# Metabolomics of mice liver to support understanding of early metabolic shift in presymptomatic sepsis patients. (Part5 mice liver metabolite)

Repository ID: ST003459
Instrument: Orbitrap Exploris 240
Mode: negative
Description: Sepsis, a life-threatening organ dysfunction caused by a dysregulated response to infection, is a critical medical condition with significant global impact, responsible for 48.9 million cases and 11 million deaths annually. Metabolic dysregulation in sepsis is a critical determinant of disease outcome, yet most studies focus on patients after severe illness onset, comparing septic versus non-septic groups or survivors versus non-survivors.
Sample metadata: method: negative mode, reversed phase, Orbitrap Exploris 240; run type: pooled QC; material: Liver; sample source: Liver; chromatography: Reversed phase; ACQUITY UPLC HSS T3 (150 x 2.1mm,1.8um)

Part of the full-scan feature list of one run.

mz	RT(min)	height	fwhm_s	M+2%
210.884	1.93	3.9e4	13	-
463.923	1.93	3.9e4	2	-
172.830	1.94	5.7e4	14	-
315.941	1.96	2.3e5	3	-
157.872	1.96	2.3e5	10	-
395.953	1.96	2.2e5	3	34
281.046	1.96	2.1e5	3	-
136.863	1.96	1.6e5	12	-
325.970	1.96	1.5e5	3	-
357.907	1.96	1.5e5	3	-
350.972	1.96	1.3e5	3	-
405.982	1.96	1.2e5	3	-
335.999	1.96	1.0e5	3	-
256.955	1.96	8.7e4	13	-
437.919	1.96	7.4e4	3	-
159.869	1.96	5.8e4	7	-
331.199	1.96	5.8e4	3	-
376.136	1.96	5.5e4	3	-
483.925	1.96	5.4e4	3	-
344.956	1.96	5.3e4	3	-
377.948	1.96	4.9e4	3	-
438.927	1.96	4.4e4	3	-
376.920	1.96	4.3e4	3	-
354.984	1.96	4.1e4	3	-
239.077	1.97	7.5e4	3	-
178.880	1.97	4.0e4	11	-
267.848	1.98	4.0e4	13	-
257.819	1.99	1.1e5	13	-
255.822	2.01	1.1e5	13	-
265.851	2.01	5.1e4	13	-
219.845	2.02	2.5e5	13	-
221.842	2.02	1.6e5	13	-
197.808	2.02	1.4e5	13	-
195.811	2.02	1.2e5	13	-
228.846	2.02	8.6e4	4	-
199.805	2.02	6.9e4	13	-
230.843	2.02	5.3e4	4	-
161.850	2.03	2.5e5	4	-
163.847	2.03	2.5e5	5	-
209.834	2.03	2.1e5	5	-
219.863	2.03	1.9e5	5	-
187.874	2.03	1.8e5	5	-
129.867	2.03	1.5e5	5	-
189.871	2.03	1.4e5	5	-
173.926	2.03	1.4e5	5	-
144.923	2.03	1.2e5	5	-
238.875	2.03	1.1e5	6	-
213.873	2.03	1.0e5	5	-
119.907	2.03	1.0e5	4	-
123.878	2.03	1.0e5	5	-
148.879	2.03	9.7e4	5	-
293.885	2.03	9.3e4	5	-
85.946	2.03	9.1e4	4	-
165.844	2.03	8.9e4	4	-
143.884	2.03	8.2e4	5	-
283.856	2.03	7.5e4	4	-
275.919	2.03	7.3e4	5	-
91.912	2.03	5.9e4	6	-
145.881	2.03	5.7e4	5	-
210.879	2.03	5.5e4	4	-
285.853	2.03	4.9e4	5	-
101.934	2.03	4.8e4	3	-
220.909	2.03	4.7e4	4	-
242.887	2.03	4.7e4	4	-
122.894	2.03	4.5e4	5	-
115.921	2.03	4.5e4	4	-
240.872	2.03	4.3e4	5	-
171.879	2.03	4.2e4	4	-
155.910	2.03	4.1e4	4	-
157.863	2.03	4.1e4	5	-
199.899	2.04	1.6e5	5	-
123.902	2.04	1.4e5	5	-
153.912	2.04	1.1e5	5	-
223.902	2.04	1.1e5	5	-
265.890	2.04	8.3e4	4	-
133.907	2.04	7.9e4	5	-
102.934	2.04	6.5e4	13	-
252.916	2.04	5.7e4	5	-
656.715	2.04	5.6e4	4	-
303.913	2.04	5.2e4	4	-
169.907	2.04	5.0e4	5	-
141.912	2.04	4.5e4	6	-
309.856	2.04	3.9e4	6	-
187.072	2.06	1.7e5	4	-
249.055	2.06	4.1e4	3	-
264.912	2.07	4.7e4	7	-
215.886	2.08	2.2e5	8	-
392.886	2.08	6.5e4	4	-
390.906	2.08	5.0e4	4	-
178.920	2.09	2.8e5	4	-
227.937	2.09	2.8e5	5	-
232.976	2.09	2.4e5	3	-
187.978	2.09	2.2e5	4	-
268.978	2.09	2.0e5	3	-
229.952	2.09	2.0e5	5	11
188.949	2.09	1.6e5	5	-
313.004	2.09	1.4e5	3	-
229.972	2.09	1.4e5	4	-
183.947	2.09	1.4e5	4	-
144.959	2.09	1.3e5	4	-
332.900	2.09	1.2e5	4	30
203.014	2.09	1.1e5	4	-
185.963	2.09	9.7e4	4	-
377.898	2.09	9.1e4	4	47
227.973	2.09	8.9e4	3	-
180.917	2.09	8.7e4	5	-
87.009	2.09	7.9e4	5	-
464.943	2.09	7.8e4	4	-
221.012	2.09	7.3e4	3	-
115.021	2.09	6.7e4	5	-
375.918	2.09	6.7e4	4	-
267.944	2.09	6.1e4	4	-
234.976	2.09	6.1e4	4	-
376.927	2.09	6.0e4	3	-
201.038	2.09	5.5e4	3	-
71.014	2.09	5.1e4	4	-
214.897	2.09	5.0e4	4	-
410.887	2.09	4.7e4	4	-
535.830	2.09	4.4e4	4	-
92.034	2.09	4.1e4	3	-
367.869	2.09	4.0e4	5	-
240.983	2.09	4.0e4	4	-
99.926	2.11	2.6e5	3	-
225.957	2.11	2.3e5	4	-
157.968	2.11	2.1e5	3	-
346.880	2.11	1.7e5	5	-
174.962	2.11	1.5e5	3	-
420.916	2.11	1.2e5	4	-
172.947	2.11	1.1e5	5	-
127.957	2.11	8.0e4	4	-
169.952	2.11	4.5e4	4	-
143.952	2.11	4.3e4	7	-
196.957	2.11	4.0e4	5	-
179.928	2.12	7.1e4	7	-
223.918	2.13	1.8e5	7	-
233.947	2.13	1.4e5	7	-
262.909	2.13	9.6e4	7	-
169.899	2.13	8.8e4	7	-
334.880	2.13	7.5e4	7	-
260.909	2.13	6.6e4	7	-
259.910	2.13	5.9e4	7	-
225.915	2.13	5.4e4	9	-
256.911	2.13	4.9e4	7	-
422.896	2.13	4.9e4	4	-
189.957	2.13	4.7e4	9	-
537.809	2.13	4.7e4	3	-
379.877	2.14	6.7e4	7	37
244.130	2.16	1.8e5	4	-
369.848	2.16	5.2e4	5	-
256.955	2.17	7.3e4	10	-
362.042	2.19	5.0e4	4	-
341.984	2.21	9.4e4	4	-
352.013	2.21	7.0e4	4	-
343.981	2.21	6.3e4	4	-
173.093	2.21	5.7e4	4	-
119.908	2.28	7.3e4	8	-
85.947	2.29	8.1e4	8	-
102.934	2.29	7.2e4	7	-
101.934	2.29	4.2e4	8	-
134.895	2.29	3.9e4	9	-
146.931	2.32	4.0e4	13	-
134.865	2.33	2.9e5	7	-
155.874	2.33	2.6e5	6	-
148.044	2.33	2.3e5	4	-
162.839	2.33	1.9e5	6	-
396.012	2.33	1.7e5	3	-
157.872	2.33	1.7e5	6	-
282.937	2.33	1.7e5	3	-
293.975	2.33	1.4e5	4	-
272.909	2.33	1.4e5	3	-
360.953	2.33	1.3e5	3	-
451.905	2.33	1.2e5	3	-
136.863	2.33	1.0e5	7	-
274.906	2.33	9.3e4	3	-
614.838	2.33	8.6e4	4	-
248.976	2.33	8.4e4	3	-
170.833	2.33	8.1e4	5	-
164.836	2.33	7.5e4	4	-
284.934	2.33	7.3e4	3	-
310.882	2.33	6.7e4	3	-
301.982	2.33	6.4e4	3	-
406.959	2.33	5.9e4	3	-
308.885	2.33	5.9e4	3	-
187.861	2.33	5.8e4	4	-
283.946	2.33	5.3e4	3	-
168.836	2.33	4.9e4	7	-
159.869	2.33	4.8e4	10	-
350.925	2.33	4.8e4	3	-
305.944	2.33	4.3e4	3	-
338.971	2.33	4.3e4	2	-
410.901	2.33	4.2e4	4	-
290.971	2.33	3.9e4	3	-
172.830	2.34	4.7e4	7	-
133.907	2.35	9.9e4	14	-
102.949	2.37	2.5e5	10	-
102.934	2.37	7.5e4	9	-
285.874	2.39	6.0e4	4	-
295.903	2.39	5.9e4	4	-
277.937	2.39	4.1e4	4	-
287.871	2.39	3.9e4	4	-
115.004	2.40	5.9e4	4	-
235.076	2.40	5.3e4	4	-
305.932	2.40	5.3e4	4	-
101.934	2.40	4.1e4	5	-
128.878	2.45	5.6e4	6	-
126.881	2.46	9.2e4	6	-
134.988	2.46	8.9e4	52	-
275.880	2.46	4.2e4	90	-
183.848	2.46	4.0e4	5	-
221.842	2.47	1.4e5	112	-
258.182	2.47	1.2e5	4	-
219.845	2.49	2.1e5	112	-
199.805	2.50	6.9e4	11	-
265.851	2.50	4.8e4	49	-
145.881	2.51	6.8e4	110	-
179.842	2.51	4.1e4	66	-
119.907	2.52	8.1e4	4	-
285.853	2.52	5.3e4	9	-
163.847	2.54	2.9e5	10	-
161.850	2.54	2.7e5	18	-
209.834	2.54	2.2e5	10	-
187.874	2.54	2.2e5	110	-
219.863	2.54	2.1e5	90	-
144.923	2.54	1.8e5	5	-
129.867	2.54	1.8e5	111	-
238.875	2.54	1.5e5	18	-
197.808	2.54	1.4e5	10	-
213.873	2.54	1.3e5	101	-
85.947	2.54	1.2e5	6	-
195.811	2.54	1.2e5	10	-
228.846	2.54	9.3e4	10	-
283.856	2.54	7.9e4	10	-
230.843	2.54	6.6e4	10	-
157.863	2.54	6.2e4	9	-
130.936	2.54	4.9e4	7	-
163.897	2.54	4.9e4	5	-
171.947	2.54	4.7e4	8	-
121.904	2.54	4.5e4	4	-
116.929	2.55	2.9e5	75	-
173.926	2.55	1.7e5	7	-
165.844	2.55	8.5e4	26	-
101.934	2.55	8.3e4	4	-
115.921	2.55	6.3e4	5	-
99.926	2.55	5.5e4	5	-
134.895	2.55	5.3e4	4	-
177.845	2.55	4.6e4	10	-
102.949	2.56	1.9e5	3	-
123.878	2.56	1.2e5	111	-
102.934	2.56	6.7e4	7	-
315.864	2.56	3.9e4	29	-
133.907	2.58	9.7e4	8	-
203.844	2.58	4.3e4	35	-
218.939	2.61	3.0e5	4	-
298.906	2.61	2.9e5	4	55
227.960	2.61	1.3e5	4	-
210.958	2.61	1.2e5	3	-
208.910	2.61	1.0e5	4	-
234.934	2.61	1.0e5	4	-
256.963	2.61	9.0e4	3	-
220.936	2.61	8.5e4	4	-
275.906	2.61	8.2e4	4	-
250.905	2.61	7.8e4	4	-
260.934	2.61	7.1e4	4	-
311.883	2.61	5.7e4	4	-
330.916	2.61	5.5e4	4	-
228.968	2.62	2.9e5	4	-
345.966	2.62	1.9e5	3	33
309.989	2.62	1.7e5	4	-
217.931	2.62	1.4e5	4	-
262.015	2.62	1.0e5	4	-
256.894	2.62	1.0e5	4	-
244.963	2.62	9.4e4	4	-
373.890	2.62	8.1e4	4	-
381.943	2.62	7.6e4	3	-
290.010	2.62	7.4e4	4	-
102.934	2.62	7.4e4	7	-
210.907	2.62	6.9e4	4	-
312.911	2.62	6.8e4	4	-
253.908	2.62	5.4e4	4	-
244.004	2.62	5.3e4	4	-
385.891	2.62	5.2e4	4	-
322.940	2.62	4.6e4	4	-
348.888	2.62	4.6e4	4	-
102.949	2.64	2.8e5	9	-
155.874	2.64	2.4e5	7	-
157.872	2.64	1.5e5	7	-
136.863	2.64	1.1e5	7	-
133.907	2.70	1.3e5	19	-
148.879	2.70	1.1e5	127	-
122.894	2.70	5.4e4	43	-
258.182	2.71	2.9e5	5	-
123.902	2.71	1.8e5	48	-
189.871	2.71	1.5e5	110	-
293.885	2.71	1.2e5	110	-
240.872	2.71	5.5e4	82	-
295.882	2.71	4.4e4	99	-
210.879	2.72	7.0e4	58	-
102.934	2.75	6.6e4	4	-
102.949	2.76	2.6e5	4	-
267.146	2.76	7.5e4	5	-
463.794	2.78	4.8e4	85	-
291.920	2.85	9.7e4	4	-
310.932	2.85	8.4e4	4	-
285.931	2.85	6.9e4	4	-
323.903	2.85	5.4e4	4	-
325.900	2.85	4.9e4	4	-
365.942	2.86	5.8e4	4	-
119.908	2.87	8.8e4	8	-
163.897	2.87	4.5e4	4	-
102.949	2.91	2.7e5	7	-
500.785	2.93	4.2e4	69	-
102.934	2.95	7.4e4	7	-
498.785	2.95	6.5e4	82	-
155.910	2.95	6.4e4	92	-
226.900	2.96	8.1e4	118	-
263.071	2.96	7.9e4	4	-
195.907	2.96	4.2e4	102	-
134.988	3.05	7.7e4	55	-
102.949	3.06	2.6e5	6	-
322.003	3.07	7.5e4	5	-
332.031	3.08	6.8e4	5	-
311.974	3.08	6.7e4	4	-
313.971	3.08	4.1e4	4	-
143.884	3.12	1.0e5	109	-
136.902	3.13	5.0e4	128	-
327.966	3.16	4.1e4	5	-
317.937	3.17	9.3e4	5	-
352.854	3.17	7.8e4	82	-
319.934	3.17	5.5e4	5	-
123.902	3.18	1.7e5	22	-
102.949	3.22	2.6e5	7	-
171.879	3.23	5.2e4	93	-
309.856	3.23	4.5e4	101	-
102.934	3.25	7.3e4	13	-
102.949	3.28	2.8e5	25	-
220.909	3.30	7.2e4	92	-
137.036	3.32	4.3e4	5	-
102.934	3.35	7.5e4	7	-
249.091	3.36	1.2e5	5	-
173.987	3.38	6.6e4	5	-
242.887	3.41	7.4e4	93	-
144.923	3.45	2.3e5	3	-
173.926	3.45	2.2e5	11	-
119.908	3.45	1.5e5	3	-
101.934	3.45	9.4e4	3	-
99.926	3.45	6.3e4	4	-
134.895	3.45	6.3e4	5	-
163.897	3.45	5.5e4	4	-
115.921	3.45	5.5e4	11	-
121.904	3.45	4.1e4	5	-
147.947	3.45	3.9e4	11	-
199.899	3.48	2.0e5	120	-
244.130	3.48	8.7e4	5	-
265.890	3.52	1.1e5	92	-
148.919	3.52	5.3e4	146	-
216.870	3.52	5.1e4	72	-
126.874	3.52	4.9e4	59	-
203.104	3.54	4.7e4	5	-
173.093	3.55	2.3e5	5	-
102.934	3.57	7.5e4	13	-
122.894	3.57	6.7e4	64	-
141.912	3.57	6.5e4	135	-
188.056	3.61	2.1e5	5	-
192.929	3.62	4.3e4	117	-
286.973	3.62	3.9e4	5	-
169.907	3.63	9.1e4	120	-
116.929	3.70	3.0e5	41	-
554.124	3.70	9.9e4	7	14
119.907	3.70	7.1e4	6	-
102.949	3.75	2.8e5	8	-
244.130	3.76	2.4e5	5	-
167.021	3.76	1.9e5	5	-
123.902	3.77	1.8e5	28	-
165.005	3.77	1.1e5	4	-
102.934	3.77	7.4e4	10	-
205.936	3.77	5.3e4	122	-
342.997	3.82	1.2e5	4	-
332.969	3.82	4.7e4	4	-
264.981	3.83	1.1e5	4	-
276.018	3.83	1.1e5	4	-
596.882	3.83	8.5e4	4	-
360.099	3.83	7.2e4	3	-
389.003	3.83	5.8e4	4	-
254.952	3.83	5.5e4	4	-
433.949	3.83	5.4e4	4	-
231.020	3.83	5.1e4	4	-
266.978	3.83	4.2e4	4	-
102.949	3.85	2.8e5	5	-
102.934	3.90	7.4e4	4	-
611.718	3.92	4.0e4	53	-
307.856	3.93	1.6e5	134	-
453.786	3.93	6.5e4	10	-
102.949	3.94	3.0e5	6	-
496.790	3.94	5.3e4	95	-
102.934	3.97	6.9e4	4	-
117.936	3.99	4.2e4	105	-
102.949	4.01	2.7e5	3	-
426.230	4.02	2.9e5	4	-
275.044	4.02	2.8e5	4	-
286.081	4.02	2.2e5	5	-
